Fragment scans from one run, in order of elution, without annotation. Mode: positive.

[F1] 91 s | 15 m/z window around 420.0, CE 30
51.9408 [34]
55.9351 [15]
57.0706 [39]
58.1617 [9]
71.0862 [100]
79.0214 [16]
84.9598 [12]
85.1017 [62]
88.4924 [9]
91.0545 [16]
91.7543 [20]
95.0607 [25]
119.5937 [11]
127.1480 [23]
149.0229 [98]
158.2781 [10]
208.8840 [19]
218.0742 [9]
226.8940 [34]
282.8846 [10]
286.8732 [11]
296.8562 [13]
307.0435 [19]
308.8069 [18]
314.8228 [9]
314.8653 [18]
322.8189 [12]
328.8419 [13]
336.8034 [13]
346.8555 [11]
352.8469 [42]
384.8353 [10]
386.7992 [11]
394.8467 [14]
414.7866 [13]
415.8336 [15]

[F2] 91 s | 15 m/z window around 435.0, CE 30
51.9407 [100]
55.9352 [76]
56.3365 [24]
65.0392 [41]
67.1047 [24]
67.1406 [29]
75.9583 [27]
84.9603 [26]
91.0546 [73]
91.0978 [25]
91.7613 [61]
95.0608 [51]
133.8554 [31]
178.1916 [31]
180.7478 [29]
181.7197 [26]
226.8941 [80]
254.8897 [34]
285.8140 [42]
287.8315 [59]
307.0410 [84]
308.8075 [58]
309.8160 [41]
318.7928 [43]
330.9138 [39]
336.8018 [80]
372.8724 [33]
381.8024 [66]

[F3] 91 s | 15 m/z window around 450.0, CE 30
51.9407 [24]
55.9350 [12]
84.9602 [10]
91.0544 [10]
95.0608 [48]
149.0233 [27]
193.6860 [10]
208.8843 [8]
226.8935 [13]
286.8720 [14]
287.8327 [14]
297.8152 [9]
304.0358 [16]
307.0418 [73]
308.0424 [9]
308.8094 [14]
314.8190 [11]
314.8664 [15]
336.8028 [38]
347.8134 [10]
352.8466 [11]
362.7967 [27]
377.7799 [10]
386.7964 [26]
391.8013 [9]
414.7406 [10]
414.7921 [29]
418.7871 [12]
422.7822 [22]
424.7743 [100]
424.8244 [10]
425.7792 [14]
428.1341 [18]
428.5630 [9]
444.8012 [20]
445.1605 [12]

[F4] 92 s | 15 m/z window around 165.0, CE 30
55.9351 [18]
56.9430 [26]
61.0114 [34]
71.9299 [7]
72.0814 [14]
72.9377 [53]
84.9602 [91]
88.9529 [6]
88.9689 [6]
90.9481 [67]
97.0079 [11]
102.9482 [9]
102.9705 [24]
104.9635 [26]
105.9350 [11]
108.9585 [22]
116.9662 [12]
118.9427 [9]
120.9808 [12]
122.9740 [21]
123.9453 [23]
130.9808 [18]
132.0806 [18]
132.9583 [39]
134.9734 [15]
136.9530 [15]
141.0156 [16]
144.9972 [9]
148.9893 [13]
150.9510 [6]
150.9687 [31]
157.0107 [100]
158.9534 [6]
158.9901 [21]
159.0143 [15]
159.0915 [25]

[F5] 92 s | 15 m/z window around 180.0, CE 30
55.9352 [5]
56.9430 [8]
61.0114 [28]
70.9585 [3]
71.9299 [7]
72.9377 [23]
79.0218 [40]
84.9602 [4]
89.9403 [14]
90.9481 [23]
102.9482 [4]
107.9506 [8]
108.9585 [5]
118.9250 [3]
118.9427 [7]
120.9405 [6]
125.9610 [8]
132.9595 [7]
133.9587 [3]
134.9561 [69]
136.9525 [10]
138.9509 [5]
144.0806 [20]
145.0759 [10]
148.9556 [7]
150.9510 [100]
151.9527 [4]
152.9666 [64]
154.9622 [4]
163.9772 [3]
166.9659 [3]
168.9615 [49]
173.0056 [9]
174.9848 [4]
177.9558 [4]
178.9453 [4]

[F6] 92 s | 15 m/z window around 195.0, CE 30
51.9407 [18]
55.9351 [24]
56.9429 [11]
61.0114 [32]
67.9355 [10]
72.9377 [37]
79.0217 [21]
84.9602 [13]
89.0602 [23]
90.9480 [33]
108.9586 [10]
118.9429 [12]
125.9611 [11]
132.9584 [19]
134.9560 [65]
135.0439 [15]
136.9528 [16]
150.9509 [100]
152.9664 [59]
157.0107 [24]
163.9771 [13]
166.9948 [24]
168.9614 [45]
168.9746 [29]
173.0044 [13]
174.9846 [27]
177.9560 [24]
178.9457 [29]
184.9697 [33]
185.0055 [45]
186.9351 [19]
187.0217 [10]
189.0004 [35]
192.9616 [14]
194.1172 [25]
194.9899 [18]

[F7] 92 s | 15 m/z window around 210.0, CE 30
51.9407 [16]
55.9351 [21]
61.0113 [34]
62.0191 [14]
68.0501 [16]
72.9377 [29]
79.0216 [9]
90.9481 [37]
99.0443 [12]
108.9584 [11]
132.0806 [16]
132.9585 [11]
134.9561 [18]
134.9736 [11]
144.0806 [22]
145.0757 [11]
150.9509 [33]
152.9666 [20]
157.0106 [62]
159.0914 [61]
160.0953 [8]
168.9378 [10]
168.9612 [18]
178.9458 [11]
178.9996 [17]
180.9612 [15]
186.9480 [20]
187.0863 [35]
188.9998 [10]
194.9422 [10]
196.9325 [100]
196.9561 [13]
198.9865 [9]
202.9638 [21]
203.0162 [19]
206.9160 [10]

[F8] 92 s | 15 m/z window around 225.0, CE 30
51.9407 [4]
55.9352 [3]
72.9377 [5]
84.9602 [17]
90.9481 [4]
93.0702 [4]
102.9706 [4]
165.0545 [3]
178.9708 [5]
180.8878 [3]
186.9482 [5]
190.0891 [3]
192.9104 [11]
192.9619 [7]
196.9322 [27]
206.9165 [4]
208.8829 [6]
210.9208 [8]
214.9433 [5]
220.8833 [3]
222.9317 [6]
222.9605 [5]
224.1278 [7]
224.9270 [100]

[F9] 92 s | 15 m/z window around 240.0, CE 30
55.9351 [4]
72.9377 [5]
163.0863 [11]
180.8878 [11]
197.8904 [6]
198.8983 [4]
206.8875 [3]
208.8827 [26]
215.9011 [8]
224.8979 [12]
224.9268 [14]
226.8933 [100]
236.8776 [9]

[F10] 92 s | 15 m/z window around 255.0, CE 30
51.9408 [6]
55.9351 [6]
57.0454 [4]
61.0113 [6]
72.9377 [8]
90.9482 [6]
95.0607 [100]
96.0640 [5]
99.0668 [19]
103.0327 [4]
117.0482 [82]
118.0521 [3]
119.0439 [4]
134.9560 [14]
150.9509 [17]
152.9665 [12]
159.0697 [98]
160.0741 [5]
161.0655 [5]
168.9614 [7]
172.0900 [3]
178.9458 [20]
180.8880 [4]
196.9326 [4]
196.9564 [29]
197.8908 [4]
208.8830 [4]
211.1010 [5]
215.9016 [5]
218.8683 [6]
224.9270 [11]
226.8938 [7]
227.8949 [5]
253.1226 [33]
253.8801 [7]
254.1256 [4]

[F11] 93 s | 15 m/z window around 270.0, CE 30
51.9408 [9]
55.9351 [8]
56.0502 [10]
72.0814 [10]
72.9377 [7]
74.0607 [17]
90.9481 [4]
98.0968 [6]
116.1071 [11]
133.0645 [4]
145.0646 [13]
178.0859 [4]
180.1013 [4]
180.8878 [12]
190.0861 [11]
197.8907 [9]
208.0973 [4]
208.8828 [23]
213.8852 [4]
215.9024 [6]
218.8680 [9]
219.8746 [9]
224.8983 [4]
224.9270 [8]
225.1229 [9]
226.8933 [54]
227.8942 [3]
236.8774 [11]
246.9021 [4]
253.8801 [5]
254.8878 [19]
262.9669 [5]
264.8728 [11]
264.9126 [9]
267.1698 [100]
268.1727 [15]

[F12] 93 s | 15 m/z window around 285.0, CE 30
51.9407 [36]
55.9352 [25]
61.0113 [16]
72.9377 [21]
89.0603 [10]
90.9481 [15]
95.0607 [9]
180.8882 [30]
196.9326 [13]
197.8907 [21]
201.8650 [10]
208.8829 [44]
209.8900 [9]
213.8857 [12]
215.9010 [21]
218.8678 [35]
219.8752 [34]
220.8829 [11]
224.9268 [98]
225.8857 [19]
226.8933 [100]
236.8779 [34]
253.8804 [25]
254.8879 [45]
256.8985 [10]
258.9156 [16]
262.9669 [16]
264.8721 [45]
267.8970 [10]
274.9093 [85]
276.8735 [9]
281.9116 [9]
282.8820 [42]
283.2635 [11]
284.8934 [38]
284.9303 [65]

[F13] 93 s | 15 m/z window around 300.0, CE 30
51.9407 [10]
55.9351 [6]
61.0114 [11]
68.0502 [3]
72.9377 [6]
90.9479 [4]
95.0607 [100]
130.0653 [9]
132.9584 [4]
150.9510 [5]
180.8879 [5]
196.9319 [5]
196.9564 [4]
197.8905 [4]
200.9778 [4]
208.8827 [11]
213.8856 [8]
215.9012 [4]
218.8680 [11]
219.8740 [7]
220.8823 [4]
224.9270 [14]
225.8851 [11]
226.8933 [24]
230.9990 [4]
236.8776 [13]
250.8934 [4]
254.8879 [14]
258.8653 [4]
264.8725 [11]
268.9071 [8]
274.9100 [11]
276.0426 [4]
282.8827 [12]
284.8935 [5]
284.9303 [4]

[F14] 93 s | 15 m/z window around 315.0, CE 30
51.9406 [6]
61.0113 [8]
77.0421 [6]
79.0216 [6]
93.0371 [9]
95.0607 [100]
96.0640 [7]
136.9767 [13]
150.9508 [10]
152.9666 [6]
178.9457 [8]
196.9565 [14]
196.9801 [28]
198.9781 [13]
208.8830 [11]
220.9910 [10]
224.9265 [8]
226.8933 [27]
234.0120 [7]
236.8778 [9]
254.8889 [12]
273.0223 [54]
274.0242 [7]
275.0202 [33]
284.0020 [15]
285.9999 [7]
287.8320 [9]
298.8236 [6]
302.8195 [9]
302.9097 [7]
308.0435 [8]
308.8075 [14]
309.0412 [11]
314.8175 [13]
314.8556 [6]
315.0442 [94]

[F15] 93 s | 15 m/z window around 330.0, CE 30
51.9407 [16]
55.9351 [11]
61.0113 [13]
72.9378 [15]
79.0216 [16]
89.9403 [8]
90.9479 [15]
93.0370 [14]
134.9560 [40]
150.9509 [61]
152.9664 [33]
162.0214 [9]
168.9614 [26]
178.9458 [55]
180.8880 [8]
196.9328 [15]
196.9565 [66]
208.8827 [32]
224.9274 [29]
226.8933 [62]
236.8781 [15]
254.8880 [24]
258.8797 [12]
264.8726 [63]
270.8786 [11]
282.8832 [65]
286.8724 [36]
296.8569 [35]
297.8158 [13]
304.8829 [8]
308.8569 [27]
312.8705 [12]
314.8673 [100]
324.8823 [9]
326.8677 [9]
329.3248 [8]

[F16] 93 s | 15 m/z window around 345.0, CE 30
51.9407 [23]
55.9352 [17]
61.0111 [21]
72.9377 [10]
73.0475 [11]
75.0267 [23]
77.0423 [56]
79.0216 [19]
83.0859 [9]
91.0579 [62]
93.0370 [83]
95.0608 [95]
97.1015 [10]
105.0733 [20]
136.0618 [13]
152.9668 [9]
178.9710 [12]
196.9568 [15]
208.8828 [10]
222.9610 [11]
224.9276 [13]
226.8939 [17]
268.9117 [18]
282.8828 [17]
284.9046 [12]
297.8141 [13]
307.0420 [98]
308.0437 [13]
308.8072 [9]
312.9018 [27]
314.8659 [12]
329.3232 [100]
330.3253 [28]
330.9130 [36]
336.8029 [13]
343.3400 [11]

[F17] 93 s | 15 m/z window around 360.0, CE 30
51.9407 [29]
55.9351 [17]
72.9377 [10]
180.8879 [20]
197.8914 [17]
208.8833 [14]
213.8860 [10]
215.9008 [22]
219.8756 [15]
226.8934 [57]
236.8778 [12]
254.8884 [28]
285.8145 [30]
286.8727 [13]
287.8333 [34]
296.8575 [14]
297.8167 [14]
298.8234 [11]
301.8100 [13]
302.8177 [21]
308.8071 [39]
313.8087 [11]
314.8183 [23]
314.8681 [40]
316.7943 [10]
318.7938 [26]
318.8918 [13]
326.8166 [35]
330.8144 [12]
334.8069 [14]
336.8025 [100]
337.8064 [10]
350.8195 [11]
350.9410 [19]
352.8482 [50]
354.8134 [16]

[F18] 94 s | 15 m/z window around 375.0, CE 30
51.9407 [34]
55.9352 [11]
72.9379 [13]
84.9603 [11]
102.1280 [20]
150.9513 [13]
180.8878 [11]
205.9393 [11]
208.8837 [13]
224.9268 [13]
226.8940 [38]
236.8786 [9]
249.9289 [17]
254.8889 [20]
264.8724 [14]
267.9397 [18]
282.8831 [12]
286.8722 [11]
296.8554 [25]
308.8087 [16]
308.8571 [18]
312.9010 [11]
313.8603 [17]
314.8650 [42]
318.7935 [14]
324.8528 [13]
331.8709 [10]
334.8359 [10]
336.8026 [29]
352.8467 [100]
352.9085 [36]
355.8722 [13]
362.8746 [18]
368.8942 [14]
370.8570 [15]
374.8232 [13]

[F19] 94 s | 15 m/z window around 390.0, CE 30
51.9408 [58]
55.9351 [27]
62.0192 [19]
71.0862 [33]
84.9600 [17]
91.7610 [20]
149.0234 [100]
150.9511 [29]
178.9461 [27]
196.9564 [39]
202.9111 [17]
208.8836 [30]
224.9264 [20]
226.8929 [56]
254.8892 [21]
282.8841 [20]
308.8057 [25]
314.8676 [18]
318.7903 [22]
324.8522 [16]
329.8376 [22]
332.8597 [22]
335.8470 [23]
336.8018 [66]
347.8324 [21]
352.9077 [31]
356.8286 [18]
357.8306 [21]
358.8353 [19]
363.7932 [23]
366.8345 [18]
374.8309 [54]
381.7962 [22]
384.8315 [20]
388.8861 [17]
389.3309 [17]

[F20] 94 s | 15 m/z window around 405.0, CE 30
51.9407 [38]
55.9352 [16]
72.9378 [13]
79.0216 [13]
134.9562 [17]
150.9511 [23]
168.9622 [14]
180.8878 [15]
196.9566 [28]
208.8831 [53]
219.8765 [14]
226.8932 [87]
236.8782 [15]
254.8873 [34]
264.8729 [40]
280.8132 [25]
282.8828 [38]
296.8083 [16]
297.8154 [15]
298.8221 [16]
308.8061 [50]
314.8178 [23]
314.8679 [13]
318.7902 [22]
324.8751 [45]
326.8186 [26]
330.8125 [17]
336.8019 [100]
337.8044 [13]
340.8953 [16]
342.8875 [27]
352.8473 [29]
354.8131 [29]
362.8219 [16]
382.8048 [18]
384.8234 [21]

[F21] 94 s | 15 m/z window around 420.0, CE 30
51.9407 [29]
55.9352 [18]
57.0707 [52]
57.9356 [9]
61.0113 [9]
71.0862 [100]
72.9376 [8]
85.1016 [57]
91.0546 [14]
91.7617 [8]
95.0610 [10]
105.1610 [8]
116.0270 [8]
127.1480 [13]
130.2319 [7]
149.0232 [100]
195.1356 [8]
195.2600 [8]
208.8827 [19]
223.0761 [8]
226.8930 [19]
243.9125 [8]
254.8886 [9]
264.8732 [10]
282.8828 [8]
296.8568 [10]
298.8284 [8]
307.0413 [11]
308.8083 [14]
314.8682 [21]
336.8028 [23]
352.8448 [22]
354.8102 [9]
362.7971 [8]
402.8367 [8]
405.8493 [11]

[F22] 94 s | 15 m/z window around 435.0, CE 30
51.9407 [94]
55.9351 [43]
57.9353 [27]
58.1508 [22]
77.8737 [28]
78.4881 [25]
79.0217 [49]
117.9472 [25]
128.5263 [25]
196.9563 [29]
226.8938 [59]
254.8888 [40]
270.0699 [26]
308.8086 [32]
314.8192 [42]
336.8019 [100]
362.7961 [40]
363.7901 [42]
381.8021 [61]
389.5775 [28]
391.8048 [47]
417.8615 [30]
423.7732 [30]
424.7766 [32]

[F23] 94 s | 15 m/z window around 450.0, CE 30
51.9407 [30]
71.0862 [9]
79.0217 [17]
95.0608 [29]
99.7789 [10]
138.1808 [11]
149.0238 [31]
189.2491 [13]
198.8062 [10]
214.5034 [10]
226.8936 [27]
271.9446 [11]
287.8301 [23]
304.0383 [22]
307.0419 [37]
308.0431 [12]
308.8057 [19]
314.8215 [14]
314.8675 [26]
326.8201 [14]
336.8034 [49]
354.8139 [12]
362.7970 [31]
368.7843 [17]
374.7975 [13]
386.7967 [34]
414.7918 [39]
418.7873 [22]
422.7833 [12]
424.7746 [100]
425.7762 [16]
426.7809 [19]
428.1350 [28]
436.8026 [13]
442.7803 [13]
444.8009 [20]

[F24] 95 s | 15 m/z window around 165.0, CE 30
55.9351 [21]
56.9429 [30]
61.0113 [35]
70.9585 [7]
72.0814 [18]
72.9377 [56]
84.9602 [94]
88.9529 [7]
90.9481 [69]
97.0079 [12]
102.9482 [10]
102.9705 [26]
104.9635 [31]
105.9350 [12]
108.9584 [27]
116.9658 [13]
118.9427 [10]
120.9808 [13]
122.9740 [23]
123.9453 [24]
130.9807 [18]
132.0806 [9]
132.9583 [43]
134.9733 [14]
136.9530 [16]
141.0156 [17]
144.9972 [8]
148.9895 [13]
150.9508 [8]
150.9686 [34]
152.9665 [7]
157.0107 [100]
158.9535 [9]
158.9900 [23]
159.0143 [15]
159.0915 [12]

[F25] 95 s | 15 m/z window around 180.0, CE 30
51.9407 [3]
55.9351 [6]
56.9429 [8]
61.0113 [27]
71.9299 [7]
72.9377 [23]
79.0217 [40]
84.9602 [4]
89.9403 [12]
90.9481 [23]
102.9482 [4]
107.9506 [9]
108.9584 [6]
118.9427 [8]
120.9406 [7]
125.9609 [9]
132.9591 [8]
133.9588 [3]
134.9560 [67]
136.9525 [10]
138.9507 [4]
144.0806 [9]
145.0758 [5]
148.9556 [6]
150.9509 [100]
151.9525 [4]
152.9665 [64]
154.9626 [4]
158.9898 [4]
163.9768 [3]
168.9614 [47]
169.9327 [4]
173.0054 [10]
174.9849 [4]
177.9559 [3]
178.9453 [4]

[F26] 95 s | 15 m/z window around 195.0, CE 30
51.9407 [12]
55.9352 [25]
56.9430 [14]
61.0114 [36]
67.9355 [11]
72.9377 [39]
74.0969 [13]
79.0218 [20]
84.9601 [17]
89.0602 [22]
89.9404 [14]
90.9482 [38]
108.9584 [13]
118.9428 [13]
125.0024 [12]
132.9587 [22]
134.9561 [64]
135.0439 [18]
136.9527 [16]
150.9509 [100]
152.9665 [53]
157.0107 [27]
163.9768 [10]
166.9949 [21]
168.9614 [48]
168.9745 [27]
173.0057 [15]
174.9849 [26]
177.9563 [22]
178.9455 [28]
184.9696 [40]
185.0056 [52]
186.9350 [20]
189.0002 [30]
194.1173 [20]
194.9900 [19]

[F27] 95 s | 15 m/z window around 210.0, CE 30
51.9407 [16]
55.9351 [20]
61.0114 [29]
62.0191 [13]
72.9377 [27]
79.0218 [8]
90.9481 [32]
99.0443 [13]
108.9584 [12]
116.9635 [8]
132.9585 [10]
134.9561 [16]
134.9735 [10]
136.9528 [8]
141.0004 [8]
144.0806 [10]
150.9510 [33]
152.9664 [19]
157.0106 [53]
159.0915 [26]
168.9375 [9]
168.9611 [17]
178.9460 [12]
178.9997 [14]
180.9378 [10]
180.9613 [14]
186.9479 [17]
187.0863 [12]
192.9627 [8]
194.9415 [10]
196.9324 [100]
196.9560 [10]
202.9631 [22]
203.0163 [14]
206.9156 [11]
208.8834 [9]

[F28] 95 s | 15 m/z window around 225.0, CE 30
51.9407 [5]
55.9352 [4]
56.0502 [4]
58.0659 [3]
61.0113 [3]
72.9378 [6]
84.9602 [18]
90.9481 [5]
93.0702 [4]
102.9706 [5]
158.9536 [3]
165.0544 [4]
178.9708 [5]
180.8878 [3]
186.9479 [5]
192.9105 [12]
192.9619 [7]
196.9323 [29]
206.9161 [4]
208.8830 [7]
210.9207 [9]
214.9433 [5]
220.8835 [4]
222.9317 [5]
222.9608 [5]
224.1279 [8]
224.9270 [100]

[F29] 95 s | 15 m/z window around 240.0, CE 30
55.9351 [3]
72.9377 [4]
90.9481 [3]
163.0863 [10]
180.8878 [12]
196.9321 [4]
197.8905 [7]
198.8983 [4]
206.8874 [3]
208.8827 [25]
215.9012 [9]
224.8979 [13]
224.9268 [14]
226.8934 [100]
236.8775 [8]

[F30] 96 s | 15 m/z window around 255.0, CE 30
51.9407 [16]
55.9351 [15]
57.9355 [5]
61.0113 [10]
72.9377 [19]
79.0216 [5]
90.9480 [14]
95.0607 [91]
99.0668 [14]
117.0482 [81]
134.9560 [30]
136.9528 [6]
150.9509 [39]
152.9663 [24]
159.0697 [100]
168.9613 [18]
178.9458 [51]
180.8877 [9]
196.9326 [7]
196.9563 [74]
197.8908 [9]
208.8830 [13]
209.8911 [7]
215.9013 [14]
218.8684 [13]
220.8852 [7]
224.9268 [26]
226.8940 [15]
227.8942 [12]
236.8779 [7]
238.9431 [6]
240.9390 [9]
244.8594 [9]
252.9218 [6]
253.1225 [30]
253.8802 [17]

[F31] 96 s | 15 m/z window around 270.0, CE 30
51.9407 [16]
55.9352 [14]
56.0501 [5]
72.0813 [8]
72.9378 [11]
74.0607 [9]
90.9482 [6]
98.0966 [6]
116.1069 [5]
145.0645 [12]
180.8878 [21]
190.0860 [12]
197.8909 [15]
198.8984 [6]
206.8875 [5]
208.8829 [40]
209.8916 [7]
213.8856 [6]
215.9013 [17]
218.8682 [20]
219.8752 [15]
224.8985 [12]
224.9260 [12]
225.1228 [5]
226.8934 [100]
227.8939 [6]
236.8779 [23]
246.9015 [6]
252.8925 [5]
253.8809 [13]
254.8880 [35]
264.8719 [26]
264.9129 [17]
267.1699 [71]
268.1732 [12]
269.8745 [5]

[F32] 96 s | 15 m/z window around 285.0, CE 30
51.9407 [25]
55.9352 [20]
61.0113 [12]
72.9378 [17]
89.0601 [10]
90.9479 [9]
95.0608 [9]
180.8880 [21]
196.9326 [12]
197.8902 [19]
208.8829 [44]
209.8911 [8]
213.8856 [12]
215.9020 [18]
218.8681 [28]
219.8754 [25]
224.9270 [71]
225.8843 [14]
226.8935 [100]
227.8936 [9]
230.9199 [9]
236.8779 [25]
246.9150 [9]
253.8808 [24]
254.8882 [36]
254.9204 [7]
258.9146 [9]
264.8726 [31]
274.9095 [78]
276.8754 [8]
276.9085 [8]
281.9128 [8]
282.8829 [43]
283.2632 [10]
284.8943 [23]
284.9305 [53]

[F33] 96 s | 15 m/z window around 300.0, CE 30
51.9407 [24]
55.9352 [14]
61.0114 [20]
72.9376 [13]
84.9602 [8]
90.9480 [10]
95.0608 [100]
132.9584 [9]
150.9509 [13]
168.9613 [9]
180.8875 [15]
196.9327 [11]
196.9561 [9]
197.8903 [12]
208.8828 [42]
213.8865 [14]
215.9013 [10]
218.8681 [26]
219.8749 [20]
220.8833 [9]
224.8990 [12]
224.9270 [31]
225.8854 [21]
226.8934 [81]
236.8774 [29]
250.8928 [11]
254.8885 [38]
264.8732 [26]
264.9134 [8]
268.9063 [14]
274.9106 [28]
276.8750 [13]
282.8825 [30]
284.8938 [15]
284.9312 [13]
294.9206 [9]

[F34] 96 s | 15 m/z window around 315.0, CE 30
51.9407 [23]
55.9351 [13]
61.0113 [13]
72.9376 [15]
77.0424 [18]
84.9600 [12]
91.0578 [13]
93.0372 [20]
95.0607 [100]
134.9559 [17]
150.9508 [29]
152.9669 [12]
168.9619 [15]
178.9457 [29]
180.8883 [12]
196.9565 [38]
196.9798 [27]
208.8832 [30]
224.8980 [12]
224.9269 [22]
226.8931 [68]
236.8774 [12]
254.8879 [25]
262.8774 [13]
264.8731 [13]
273.0220 [51]
274.9075 [16]
275.0203 [29]
287.8314 [21]
298.8224 [14]
302.8197 [15]
302.9083 [12]
308.8076 [39]
308.8996 [11]
314.8181 [32]
315.0441 [89]

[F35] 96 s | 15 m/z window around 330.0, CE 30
51.9408 [15]
55.9351 [11]
61.0114 [19]
72.9376 [18]
79.0217 [17]
89.9402 [10]
90.9482 [16]
93.0370 [17]
134.9560 [55]
150.9508 [76]
152.9666 [40]
162.0220 [10]
168.9613 [39]
178.9458 [62]
180.8873 [11]
196.9326 [21]
196.9565 [84]
208.8829 [36]
224.9271 [26]
226.8933 [76]
236.8784 [19]
254.8882 [28]
258.8806 [13]
264.8726 [89]
268.8602 [14]
270.8784 [13]
282.8830 [83]
286.8727 [41]
296.8562 [41]
297.8161 [13]
303.8641 [10]
308.8569 [33]
312.8711 [19]
314.8671 [100]
324.8830 [10]
327.8625 [12]

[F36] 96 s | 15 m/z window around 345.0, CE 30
51.9408 [23]
55.9351 [15]
59.0320 [11]
61.0113 [21]
73.0476 [9]
75.0266 [27]
77.0422 [61]
79.0217 [17]
91.0578 [73]
93.0370 [100]
95.0608 [33]
97.1016 [11]
105.0733 [24]
136.0617 [11]
178.9709 [13]
196.9560 [15]
219.8760 [12]
222.9606 [12]
224.9274 [13]
226.8936 [29]
254.8882 [12]
268.9101 [12]
282.8838 [16]
284.9074 [9]
297.8164 [13]
302.9156 [12]
307.0418 [34]
312.9012 [26]
314.8667 [12]
324.8775 [11]
329.3231 [100]
330.3262 [29]
330.9117 [34]
336.8024 [14]
342.8879 [9]
343.3393 [10]

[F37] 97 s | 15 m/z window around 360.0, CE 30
51.9407 [36]
55.9352 [26]
72.9379 [15]
180.8884 [21]
197.8911 [25]
208.8829 [20]
213.8853 [14]
215.9016 [21]
219.8761 [19]
225.8858 [17]
226.8936 [51]
236.8781 [16]
254.8878 [29]
264.8732 [17]
282.8835 [22]
285.8131 [29]
286.8720 [16]
287.8318 [33]
296.8578 [15]
297.8159 [21]
301.8096 [13]
302.8198 [16]
308.8073 [49]
308.8582 [13]
309.8127 [18]
314.8175 [30]
314.8668 [40]
318.7923 [30]
326.8176 [29]
330.8136 [14]
334.8086 [18]
336.8024 [100]
337.8051 [23]
352.8484 [60]
354.8131 [21]
359.8132 [14]

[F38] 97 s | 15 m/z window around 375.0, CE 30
51.9408 [32]
55.9351 [23]
72.9380 [10]
79.0217 [10]
84.9602 [15]
90.9482 [13]
180.8882 [10]
205.9386 [13]
208.8823 [29]
224.9270 [9]
226.8933 [43]
236.8782 [12]
249.9286 [12]
254.8882 [22]
264.8728 [17]
267.9396 [16]
275.8798 [10]
282.8830 [17]
296.8569 [21]
308.8075 [13]
308.8574 [20]
312.9024 [11]
313.8578 [13]
314.8169 [11]
314.8672 [60]
324.8526 [13]
334.8371 [13]
336.8023 [27]
350.8475 [9]
352.8474 [100]
353.8478 [12]
355.8706 [11]
362.8719 [25]
368.8960 [13]
370.8556 [17]
372.8668 [11]

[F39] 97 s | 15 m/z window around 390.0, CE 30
51.9407 [48]
55.9351 [23]
57.0707 [22]
71.0862 [31]
72.9377 [16]
84.9601 [25]
90.9484 [15]
149.0231 [100]
150.9513 [18]
152.9668 [13]
167.0338 [25]
178.9457 [32]
196.9569 [39]
208.8831 [29]
226.8937 [45]
254.8891 [17]
258.9016 [19]
308.8077 [28]
314.8185 [17]
314.8698 [14]
318.7922 [22]
326.8158 [18]
330.8454 [18]
332.8576 [12]
336.8030 [65]
336.8430 [13]
351.8412 [17]
352.9077 [15]
354.8118 [20]
357.8296 [35]
358.8402 [18]
374.8318 [37]
381.7976 [22]
383.8137 [15]
383.8600 [13]
384.8247 [15]

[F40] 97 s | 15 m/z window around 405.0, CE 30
51.9407 [29]
55.9351 [15]
61.0115 [14]
72.9378 [16]
134.9560 [16]
150.9512 [28]
152.9668 [18]
178.9456 [32]
196.9566 [24]
208.8828 [47]
215.9011 [13]
219.8761 [14]
226.8935 [100]
236.8783 [15]
254.8880 [28]
264.8718 [44]
282.8834 [44]
287.8318 [15]
296.8575 [14]
297.8158 [16]
298.8230 [19]
302.8209 [17]
308.8058 [43]
314.8181 [25]
314.8675 [22]
318.7924 [22]
324.8770 [35]
326.8193 [25]
336.8007 [74]
342.8897 [39]
352.8480 [30]
354.8129 [22]
362.8195 [13]
364.7965 [16]
381.8015 [18]
384.8241 [15]

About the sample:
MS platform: Thermo Q Exactive Orbitrap
Method: positive ion mode, C18 reversed phase
Material: small molecule standard mixes
Run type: standard
Run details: pulldowngroup: standards; sample source: standards (STD); chromatography: Reversed phase; Thermo Hypersil GOLD aQ C18 (100 x 2.1mm,1.9um)
Study: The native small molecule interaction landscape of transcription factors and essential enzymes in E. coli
